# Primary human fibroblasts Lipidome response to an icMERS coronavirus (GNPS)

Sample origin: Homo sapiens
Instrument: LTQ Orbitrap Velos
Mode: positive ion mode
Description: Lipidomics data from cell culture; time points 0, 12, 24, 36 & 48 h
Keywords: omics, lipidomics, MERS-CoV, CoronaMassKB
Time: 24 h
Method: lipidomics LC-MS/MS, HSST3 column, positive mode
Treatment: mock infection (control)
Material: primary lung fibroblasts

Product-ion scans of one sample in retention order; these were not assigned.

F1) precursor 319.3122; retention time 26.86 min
MAJOR (>25%) at m/z 301.2135.
MINOR (<25%) at m/z 151.1253 / 177.1853 / 189.1767 / 193.2122 / 203.1710 / 207.2141 / 217.2485 / 245.2056 / 291.2765.

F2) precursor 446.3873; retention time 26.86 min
MAJOR (>25%) at m/z 149.0448 / 149.0596 / 176.9928 / 297.2801 / 342.0196 / 346.2447 / 360.0290.
MINOR (<25%) at m/z 109.1010 / 359.0280 / 435.1468.

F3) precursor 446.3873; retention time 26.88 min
MAJOR (>25%) at m/z 429.3722 / 430.1180.
MINOR (<25%) at m/z 342.0858 / 346.3266 / 388.3838 / 389.3817 / 390.3328 / 411.2896 / 428.4104 / 437.9939.

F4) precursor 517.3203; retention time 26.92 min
MAJOR (>25%) at m/z 499.4381.
MINOR (<25%) at m/z 311.2492 / 356.4162 / 377.2867 / 391.2925 / 457.3953 / 459.2847 / 461.3791 / 473.5517 / 500.4163.

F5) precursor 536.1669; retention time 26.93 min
MAJOR (>25%) at m/z 149.0451 / 281.0515 / 299.0622 / 415.0370.
MINOR (<25%) at m/z 167.0556 / 221.0844 / 223.0638 / 341.0185 / 344.9768 / 359.0290.

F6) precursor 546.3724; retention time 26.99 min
MAJOR (>25%) at m/z 528.5526 / 529.4398.
MINOR (<25%) at m/z 383.4282 / 459.3849 / 485.3228 / 486.3310 / 487.4337 / 488.5673 / 511.4164 / 527.6754.

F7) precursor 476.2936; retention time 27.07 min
MAJOR (>25%) at m/z 441.1928 / 459.3615.
MINOR (<25%) at m/z 195.1701 / 364.2828 / 385.2732 / 420.3499 / 457.4851 / 458.4859.

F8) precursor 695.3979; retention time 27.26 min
MAJOR (>25%) at m/z 637.4357.
MINOR (<25%) at m/z 594.5957 / 635.5197 / 636.4886 / 677.5544 / 678.5905.

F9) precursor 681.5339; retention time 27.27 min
MAJOR (>25%) at m/z 133.0861 / 177.1122 / 510.3700 / 594.4271.
MINOR (<25%) at m/z 102.0676 / 117.0911 / 124.0807 / 131.0702 / 184.0736 / 221.1387.

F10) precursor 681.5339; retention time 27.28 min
MAJOR (>25%) at m/z 594.5413 / 673.1922.
MINOR (<25%) at m/z 378.0804 / 546.9008 / 547.5768 / 593.6884 / 621.5016 / 651.3137 / 663.4904 / 664.5313.

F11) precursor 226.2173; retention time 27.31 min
MAJOR (>25%) at m/z 166.1771 / 167.1372 / 208.1887.
MINOR (<25%) at m/z 100.1115 / 141.1818 / 150.1525 / 154.0211 / 173.2218 / 190.2245 / 209.2635.

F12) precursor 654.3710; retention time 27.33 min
MAJOR (>25%) at m/z 598.3497 / 637.4185.
MINOR (<25%) at m/z 582.6832 / 594.5175 / 595.5718 / 596.5227 / 597.4139 / 599.3632 / 622.4505 / 636.7012.

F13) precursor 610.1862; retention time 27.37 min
MAJOR (>25%) at m/z 285.0100 / 355.0705.
MINOR (<25%) at m/z 149.0451 / 221.0845 / 239.0951 / 281.0516 / 299.0622 / 400.9856 / 415.0371 / 418.9958.

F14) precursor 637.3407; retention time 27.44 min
MAJOR (>25%) at m/z 337.0243 / 353.1883 / 393.0868.
MINOR (<25%) at m/z 147.1171 / 165.0314 / 260.9927 / 297.1256 / 449.1498 / 525.1740 / 581.2310.

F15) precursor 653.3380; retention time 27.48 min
MAJOR (>25%) at m/z 597.3587.
MINOR (<25%) at m/z 171.0833 / 227.2259 / 447.3101 / 582.0588 / 594.5256 / 595.5204 / 598.3988 / 621.4753 / 635.5994.

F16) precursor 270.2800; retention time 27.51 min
MAJOR (>25%) at m/z 252.2015 / 253.2369.
MINOR (<25%) at m/z 150.1608 / 184.7892 / 200.1225 / 208.1819 / 210.0892 / 224.1959 / 226.0146 / 228.2178.

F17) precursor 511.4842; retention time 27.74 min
MAJOR (>25%) at m/z 451.3987 / 493.3925 / 494.4783.
MINOR (<25%) at m/z 385.3622 / 427.3746 / 449.3374 / 450.3696 / 453.2756 / 465.2940 / 475.4426.

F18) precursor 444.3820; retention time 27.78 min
MAJOR (>25%) at m/z 311.2950 / 388.2126.
MINOR (<25%) at m/z 109.1018 / 121.1011 / 188.1284 / 206.1244 / 300.3261 / 325.3302 / 384.2204 / 426.3367.

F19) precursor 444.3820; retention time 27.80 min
MAJOR (>25%) at m/z 311.3319 / 384.2840 / 388.3183 / 426.3860 / 427.3212 / 429.1999.
MINOR (<25%) at m/z 318.2671 / 359.1876 / 386.3374 / 409.3939.

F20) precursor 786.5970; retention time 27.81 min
MAJOR (>25%) at m/z 184.0736 / 311.2953.
MINOR (<25%) at m/z 133.0862.

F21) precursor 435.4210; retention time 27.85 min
MAJOR (>25%) at m/z 417.3887.
MINOR (<25%) at m/z 109.0583 / 123.0494 / 151.0496 / 320.9645 / 322.9382 / 324.9475 / 375.3764 / 379.2859 / 399.4389.

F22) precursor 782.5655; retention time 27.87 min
MAJOR (>25%) at m/z 765.6595.
MINOR (<25%) at m/z 311.3154 / 723.6694 / 764.4763.

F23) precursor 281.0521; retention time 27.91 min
MAJOR (>25%) at m/z 224.8994 / 263.1992.
MINOR (<25%) at m/z 95.0604 / 109.1181 / 123.0732 / 179.0707 / 207.1795 / 221.1099 / 235.2215 / 245.2125.

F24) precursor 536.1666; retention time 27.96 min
MAJOR (>25%) at m/z 149.0451 / 281.0516 / 299.0623 / 415.0371.
MINOR (<25%) at m/z 167.0557 / 221.0845 / 223.0638 / 341.0183 / 344.9769 / 359.0293.

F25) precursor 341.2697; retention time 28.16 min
MAJOR (>25%) at m/z 324.2767.
MINOR (<25%) at m/z 117.0318 / 229.0929 / 230.1338 / 268.3194 / 281.2530 / 282.3383 / 300.2552 / 306.3343 / 325.1485.

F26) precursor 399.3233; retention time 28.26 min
MAJOR (>25%) at m/z 255.1381 / 273.1871 / 299.1739 / 381.2962 / 382.3168.
MINOR (<25%) at m/z 129.0839 / 199.0522 / 343.2578 / 363.4014 / 371.3264.

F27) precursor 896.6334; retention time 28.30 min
MAJOR (>25%) at m/z 199.1257 / 227.1461 / 879.6743.
MINOR (<25%) at m/z 459.3479 / 487.3742 / 711.6887 / 809.6769 / 878.8212 / 896.6366.

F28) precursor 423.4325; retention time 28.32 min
MAJOR (>25%) at m/z 140.0826 / 405.3548.
MINOR (<25%) at m/z 335.2716 / 349.3764 / 350.3821 / 363.3613 / 367.2278 / 377.3751 / 387.3449 / 406.4496.

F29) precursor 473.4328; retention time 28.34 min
MAJOR (>25%) at m/z 417.2760 / 455.4543 / 456.3645.
MINOR (<25%) at m/z 341.3848 / 385.3245 / 389.2521 / 399.4032 / 413.4132 / 415.4322 / 431.3910.

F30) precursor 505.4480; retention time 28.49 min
MAJOR (>25%) at m/z 393.3217 / 505.4468.
MINOR (<25%) at m/z 108.0447 / 239.1976 / 281.1962 / 351.3236.

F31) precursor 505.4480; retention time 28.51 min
MAJOR (>25%) at m/z 281.2129 / 393.3473.
MINOR (<25%) at m/z 351.3564 / 487.4599 / 488.3907.

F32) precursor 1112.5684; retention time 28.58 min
MAJOR (>25%) at m/z 1025.8351 / 1063.9258 / 1094.3940 / 1095.3043 / 1096.2170.
MINOR (<25%) at m/z 260.1381 / 349.2599 / 628.6031 / 856.7004 / 880.9447.

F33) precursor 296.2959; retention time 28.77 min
MAJOR (>25%) at m/z 184.2336 / 212.2518 / 240.2311 / 254.3220 / 278.3012 / 279.2560.
MINOR (<25%) at m/z 125.1307 / 128.1244 / 236.2227 / 238.2109.

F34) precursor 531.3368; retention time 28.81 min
MAJOR (>25%) at m/z 475.2614.
MINOR (<25%) at m/z 309.1619 / 377.3020 / 401.1901 / 419.1977 / 441.2559 / 443.2338 / 446.3603.

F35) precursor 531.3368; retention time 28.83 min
MAJOR (>25%) at m/z 475.3131.
MINOR (<25%) at m/z 377.4021 / 418.4781 / 419.3239 / 441.3715 / 446.4448 / 457.3350 / 471.4024 / 513.4089.

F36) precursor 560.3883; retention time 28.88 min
MAJOR (>25%) at m/z 473.3260 / 525.3840 / 541.8712 / 542.5624 / 543.4774.
MINOR (<25%) at m/z 448.4938 / 475.2606 / 500.5418 / 502.5126 / 551.7325.

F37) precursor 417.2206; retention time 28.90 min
MAJOR (>25%) at m/z 361.2361.
MINOR (<25%) at m/z 305.1574 / 319.1696 / 362.1475 / 363.3072 / 375.2364 / 399.4163.

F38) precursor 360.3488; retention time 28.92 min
MAJOR (>25%) at m/z 115.0837 / 305.1505 / 342.3133 / 343.3198.
MINOR (<25%) at m/z 97.0830 / 191.1585 / 192.2343 / 263.0949 / 307.2339 / 319.1901.

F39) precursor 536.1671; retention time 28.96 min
MAJOR (>25%) at m/z 149.0453 / 281.0518 / 299.0625 / 415.0375.
MINOR (<25%) at m/z 167.0558 / 221.0848 / 223.0640 / 341.0186 / 344.9772 / 359.0294.

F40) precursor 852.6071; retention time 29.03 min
MAJOR (>25%) at m/z 199.1079 / 227.1421 / 835.6479.
MINOR (<25%) at m/z 359.2573 / 459.3303 / 487.5052 / 765.5459 / 767.5415 / 834.7126.

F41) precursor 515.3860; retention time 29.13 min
MAJOR (>25%) at m/z 457.2443 / 497.4095 / 498.4426.
MINOR (<25%) at m/z 357.2088 / 383.3311 / 427.4312 / 441.3539 / 455.2600 / 459.3207 / 473.4698.

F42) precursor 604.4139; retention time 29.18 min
MAJOR (>25%) at m/z 132.1346 / 227.1888 / 228.2552 / 586.6568 / 587.5527.
MINOR (<25%) at m/z 309.3063 / 519.3807 / 545.2818 / 546.4669 / 585.9512.

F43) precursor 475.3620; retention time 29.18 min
MAJOR (>25%) at m/z 362.1608 / 363.1634 / 418.2233 / 419.2265.
MINOR (<25%) at m/z 195.1384 / 196.1417 / 306.0979 / 307.1006 / 361.1571 / 475.3607.

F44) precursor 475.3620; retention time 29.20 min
MAJOR (>25%) at m/z 419.2562 / 458.3833.
MINOR (<25%) at m/z 418.2621 / 457.5208.

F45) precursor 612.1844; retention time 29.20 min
MAJOR (>25%) at m/z 149.0451 / 221.0844 / 285.0099 / 287.0072 / 355.0704 / 356.0707 / 357.0680.
MINOR (<25%) at m/z 239.0951 / 299.0619 / 301.0592.

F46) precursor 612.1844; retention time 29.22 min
MAJOR (>25%) at m/z 355.0706 / 356.0543 / 357.0725 / 593.4884.
MINOR (<25%) at m/z 281.0330 / 283.1539 / 373.0996 / 579.1414 / 594.4843 / 595.3727.

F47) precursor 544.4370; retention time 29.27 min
MAJOR (>25%) at m/z 383.3992 / 472.5083 / 484.3413 / 486.4357 / 509.3805 / 526.4449 / 527.2637.
MINOR (<25%) at m/z 430.4167 / 485.3607 / 487.4835.

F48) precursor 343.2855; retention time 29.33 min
MAJOR (>25%) at m/z 231.1006 / 325.2879.
MINOR (<25%) at m/z 119.0809 / 243.1203 / 259.1413 / 283.2892 / 287.2653 / 297.2436 / 299.2646 / 326.2458.

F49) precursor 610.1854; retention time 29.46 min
MAJOR (>25%) at m/z 149.0451 / 221.0845 / 239.0951 / 281.0515 / 285.0099 / 299.0621 / 355.0704.
MINOR (<25%) at m/z 344.9770 / 400.9854 / 418.9960.

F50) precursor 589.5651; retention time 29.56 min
MAJOR (>25%) at m/z 306.3001 / 529.4718 / 531.4108 / 571.5905 / 572.5651.
MINOR (<25%) at m/z 383.3292 / 489.4882 / 501.4643 / 557.5375 / 573.5170.

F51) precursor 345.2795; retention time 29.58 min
MAJOR (>25%) at m/z 201.1365 / 327.2780 / 345.2834.
MINOR (<25%) at m/z 149.0720 / 173.0243 / 191.1424 / 219.1422 / 271.1573 / 285.2566 / 328.2048.

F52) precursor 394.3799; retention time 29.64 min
MAJOR (>25%) at m/z 376.3605 / 377.2789.
MINOR (<25%) at m/z 123.1229 / 151.1096 / 310.2888 / 335.3798 / 336.3194 / 352.4118 / 358.4013 / 377.9144.

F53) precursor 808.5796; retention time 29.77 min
MAJOR (>25%) at m/z 199.1695 / 227.2009.
MINOR (<25%) at m/z 184.0737.

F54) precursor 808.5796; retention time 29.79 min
MAJOR (>25%) at m/z 199.1441 / 227.1730 / 791.7041.
MINOR (<25%) at m/z 184.1204 / 459.3831 / 623.7281 / 721.6145 / 748.4463 / 749.6686 / 790.7468.

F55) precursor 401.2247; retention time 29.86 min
MAJOR (>25%) at m/z 345.2333 / 383.4230.
MINOR (<25%) at m/z 312.3688 / 327.4062 / 343.3703 / 346.1768 / 355.2159 / 365.4034 / 384.2916.

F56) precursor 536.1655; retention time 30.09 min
MAJOR (>25%) at m/z 149.0452 / 281.0517 / 299.0623 / 415.0372.
MINOR (<25%) at m/z 167.0557 / 221.0846 / 223.0639 / 341.0184 / 344.9770 / 359.0293.

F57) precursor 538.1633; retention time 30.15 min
MAJOR (>25%) at m/z 149.0452 / 281.0516 / 283.0489 / 299.0621 / 300.0629 / 301.0595 / 417.0355.
MINOR (<25%) at m/z 167.0557 / 361.0266 / 505.1062.

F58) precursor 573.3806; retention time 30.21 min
MAJOR (>25%) at m/z 461.3899 / 513.4993 / 515.4428 / 538.4186 / 554.6791 / 555.4717 / 556.3763.
MINOR (<25%) at m/z 442.4780 / 499.3009 / 527.4540.

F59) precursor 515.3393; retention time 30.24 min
MAJOR (>25%) at m/z 441.2557 / 459.2664.
MINOR (<25%) at m/z 347.1397 / 385.1915 / 403.2044 / 497.3152.

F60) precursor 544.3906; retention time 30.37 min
MAJOR (>25%) at m/z 355.4180 / 509.4260 / 526.4176 / 527.3507.
MINOR (<25%) at m/z 457.3454 / 459.3158 / 486.3111 / 487.3876 / 508.4146 / 512.4769.

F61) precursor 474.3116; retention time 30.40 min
MAJOR (>25%) at m/z 195.1381 / 325.3103 / 362.1882 / 418.2542.
MINOR (<25%) at m/z 306.1251 / 331.1909 / 417.2177 / 418.2122.

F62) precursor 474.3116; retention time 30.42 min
MAJOR (>25%) at m/z 325.3716 / 418.3220 / 457.4265.
MINOR (<25%) at m/z 362.2624 / 417.3651 / 456.4378.

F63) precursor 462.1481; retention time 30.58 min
MAJOR (>25%) at m/z 101.0918 / 123.0788 / 133.0863 / 154.1329 / 162.0075 / 178.0279 / 231.9385 / 254.7317 / 359.0325 / 444.3806.

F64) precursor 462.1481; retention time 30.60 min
MAJOR (>25%) at m/z 445.2668 / 453.4206.
MINOR (<25%) at m/z 319.2670 / 427.3562 / 443.4345 / 444.4648 / 445.9851.

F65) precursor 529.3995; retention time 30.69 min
MAJOR (>25%) at m/z 511.4479 / 512.4081.
MINOR (<25%) at m/z 209.1044 / 453.3564 / 469.3233 / 471.3908 / 473.4347 / 493.5689 / 494.5664 / 520.8488.

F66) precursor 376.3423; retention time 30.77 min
MAJOR (>25%) at m/z 358.2780 / 359.2393.
MINOR (<25%) at m/z 157.0711 / 293.1239 / 331.2560 / 332.2276 / 334.2714 / 340.1098 / 341.2560 / 348.4177.

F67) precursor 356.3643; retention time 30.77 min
MAJOR (>25%) at m/z 295.3001 / 338.3422.
MINOR (<25%) at m/z 100.0760 / 109.1014 / 282.3160 / 285.0096 / 286.0106 / 287.0069 / 296.3311 / 310.3461.

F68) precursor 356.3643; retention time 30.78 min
MAJOR (>25%) at m/z 295.2963 / 338.3362.
MINOR (<25%) at m/z 296.3126 / 310.2963 / 311.3577 / 328.3855 / 339.1985.

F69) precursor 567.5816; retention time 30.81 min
MAJOR (>25%) at m/z 284.2951 / 311.2942 / 312.2979.
MINOR (<25%) at m/z 123.0419 / 137.0570 / 197.0780 / 300.9625 / 352.9263 / 429.3228 / 557.3511.

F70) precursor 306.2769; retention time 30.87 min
MAJOR (>25%) at m/z 288.2596 / 289.1897.
MINOR (<25%) at m/z 176.1710 / 179.1963 / 180.0984 / 208.1319 / 219.0633 / 225.0606 / 271.1648 / 303.2097.

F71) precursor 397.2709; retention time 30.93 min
MAJOR (>25%) at m/z 323.2472 / 354.4050 / 378.4298 / 379.2887.
MINOR (<25%) at m/z 109.1046 / 123.0657 / 309.1675 / 337.2960 / 338.2438 / 361.4066.

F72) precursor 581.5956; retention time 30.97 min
MAJOR (>25%) at m/z 298.3065.
MINOR (<25%) at m/z 284.2910 / 298.9087 / 525.2111 / 563.4896.

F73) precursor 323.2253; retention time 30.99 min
MAJOR (>25%) at m/z 305.2491.
MINOR (<25%) at m/z 109.0798 / 168.1358 / 169.1403 / 193.2340 / 239.2988 / 263.2245 / 265.2354 / 277.2613 / 287.2826.

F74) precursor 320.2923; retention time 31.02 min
MAJOR (>25%) at m/z 302.2088 / 303.1180.
MINOR (<25%) at m/z 98.9329 / 157.1173 / 169.0289 / 222.2147 / 245.2044 / 262.2333 / 285.2371 / 288.3094.

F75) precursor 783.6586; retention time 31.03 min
MAJOR (>25%) at m/z 146.9820 / 184.0736.
MINOR (<25%) at m/z 147.9856 / 185.0778 / 283.7934 / 291.2371 / 323.2268 / 578.5224 / 600.5026 / 651.8319.

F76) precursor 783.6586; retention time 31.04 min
MAJOR (>25%) at m/z 724.5800 / 765.5580.
MINOR (<25%) at m/z 183.9970 / 600.6271 / 686.6122 / 723.5916 / 725.6748 / 747.5389 / 751.5927 / 766.6439.

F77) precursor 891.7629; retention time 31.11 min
MAJOR (>25%) at m/z 607.5801 / 804.7885.
MINOR (<25%) at m/z 533.4393 / 606.5668 / 706.7734 / 732.7157 / 805.6550 / 846.6899 / 873.5999 / 874.6829.

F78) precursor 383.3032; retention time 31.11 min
MAJOR (>25%) at m/z 383.3033.
MINOR (<25%) at m/z 126.8747 / 134.9323 / 189.1340 / 214.0294 / 323.2249 / 329.2523 / 341.2348 / 354.3723 / 355.3766.

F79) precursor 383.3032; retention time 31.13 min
MAJOR (>25%) at m/z 323.3020 / 324.2461 / 365.2737.
MINOR (<25%) at m/z 295.1989 / 325.2980 / 327.3657 / 337.2014.

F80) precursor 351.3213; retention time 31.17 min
MAJOR (>25%) at m/z 333.3068.
MINOR (<25%) at m/z 123.1300 / 151.1173 / 165.1395 / 193.2224 / 267.3168 / 275.3167 / 295.2964 / 315.3209 / 334.2283.

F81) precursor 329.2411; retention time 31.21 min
MAJOR (>25%) at m/z 251.0627 / 252.9297 / 255.2324 / 273.2252 / 299.3206 / 311.2286.
MINOR (<25%) at m/z 175.0602 / 203.1602 / 217.1007 / 241.0727.

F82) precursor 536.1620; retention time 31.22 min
MAJOR (>25%) at m/z 149.0451 / 281.0515 / 299.0622 / 415.0371.
MINOR (<25%) at m/z 167.0556 / 221.0845 / 223.0639 / 344.9769 / 359.0291 / 503.1080.

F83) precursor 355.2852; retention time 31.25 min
MAJOR (>25%) at m/z 233.1542 / 299.1649.
MINOR (<25%) at m/z 95.0859 / 109.1012 / 149.0600 / 177.0914 / 285.0103 / 355.2881.

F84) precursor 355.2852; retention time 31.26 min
MAJOR (>25%) at m/z 131.0328 / 233.1866 / 243.1464 / 299.2072 / 337.3267.
MINOR (<25%) at m/z 113.0413 / 267.1132 / 295.3335 / 309.3373 / 338.2859.

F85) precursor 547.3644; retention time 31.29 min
MAJOR (>25%) at m/z 529.5008 / 530.4424.
MINOR (<25%) at m/z 397.3190 / 459.2918 / 487.4344 / 488.4527 / 489.4879 / 511.4779 / 515.6170 / 528.6330.

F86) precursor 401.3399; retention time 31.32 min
MAJOR (>25%) at m/z 365.3369 / 383.3642.
MINOR (<25%) at m/z 175.1006 / 253.2040 / 257.2004 / 271.2717 / 311.3115 / 341.3085 / 355.3591 / 384.2545.

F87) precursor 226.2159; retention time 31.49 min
MAJOR (>25%) at m/z 166.1086 / 167.1831 / 208.2513.
MINOR (<25%) at m/z 154.1272 / 180.2296 / 184.2210 / 194.2058.

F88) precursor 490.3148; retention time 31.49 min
MAJOR (>25%) at m/z 377.1885 / 378.1916 / 434.2544.
MINOR (<25%) at m/z 252.1678 / 321.1252 / 322.1294 / 433.2509 / 490.3167.

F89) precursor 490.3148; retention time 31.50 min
MAJOR (>25%) at m/z 434.2955 / 473.3911.
MINOR (<25%) at m/z 377.1911 / 378.2339 / 433.2625 / 434.8995 / 472.4426.

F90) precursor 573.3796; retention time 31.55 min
MAJOR (>25%) at m/z 515.4153 / 555.4964.
MINOR (<25%) at m/z 286.3141 / 485.4171 / 499.3744 / 513.4860 / 529.3442 / 541.4860 / 554.7028 / 556.4191.

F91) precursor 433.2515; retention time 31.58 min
MAJOR (>25%) at m/z 98.9845 / 377.1882.
MINOR (<25%) at m/z 109.1015 / 208.9533 / 210.9501 / 265.0626 / 321.1255.

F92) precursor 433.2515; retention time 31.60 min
MAJOR (>25%) at m/z 320.9366 / 377.2395.
MINOR (<25%) at m/z 208.9669 / 211.0377 / 318.9589 / 322.9596 / 375.4045 / 378.0420 / 415.3841 / 416.3354.

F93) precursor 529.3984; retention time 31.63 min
MAJOR (>25%) at m/z 417.2192 / 473.2823.
MINOR (<25%) at m/z 211.0513 / 267.1145 / 361.1580.

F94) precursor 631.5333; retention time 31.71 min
MAJOR (>25%) at m/z 519.4742.
MINOR (<25%) at m/z 364.2794 / 476.4354 / 502.4583 / 520.5046 / 613.5259.

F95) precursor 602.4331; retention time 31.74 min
MAJOR (>25%) at m/z 515.2952 / 584.4929 / 585.4664.
MINOR (<25%) at m/z 270.2853 / 414.3298 / 517.2065 / 543.4114 / 544.4848 / 567.5077 / 583.6332.

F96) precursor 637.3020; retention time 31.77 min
MAJOR (>25%) at m/z 581.2425 / 637.3044.
MINOR (<25%) at m/z 393.0879 / 525.1803.

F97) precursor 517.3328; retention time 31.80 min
MAJOR (>25%) at m/z 404.2074 / 405.2099 / 461.2731 / 517.3362.
MINOR (<25%) at m/z 227.2007 / 348.1445 / 349.1474 / 403.2031 / 460.2700.

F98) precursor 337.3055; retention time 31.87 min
MAJOR (>25%) at m/z 301.2865 / 319.3279 / 320.3317.
MINOR (<25%) at m/z 137.0953 / 151.1564 / 221.2350 / 253.2831 / 281.2826 / 291.2905 / 302.3726.

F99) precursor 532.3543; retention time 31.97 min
MAJOR (>25%) at m/z 476.3555 / 514.6130 / 515.3802.
MINOR (<25%) at m/z 447.2789 / 472.5528 / 474.4246 / 475.3662 / 488.4225 / 497.3967 / 513.8889.

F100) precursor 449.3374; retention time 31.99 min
MAJOR (>25%) at m/z 431.4095.
MINOR (<25%) at m/z 361.3862 / 389.3766 / 393.3470 / 403.4538 / 407.4914 / 413.3996 / 421.4949 / 432.3830 / 433.2790.
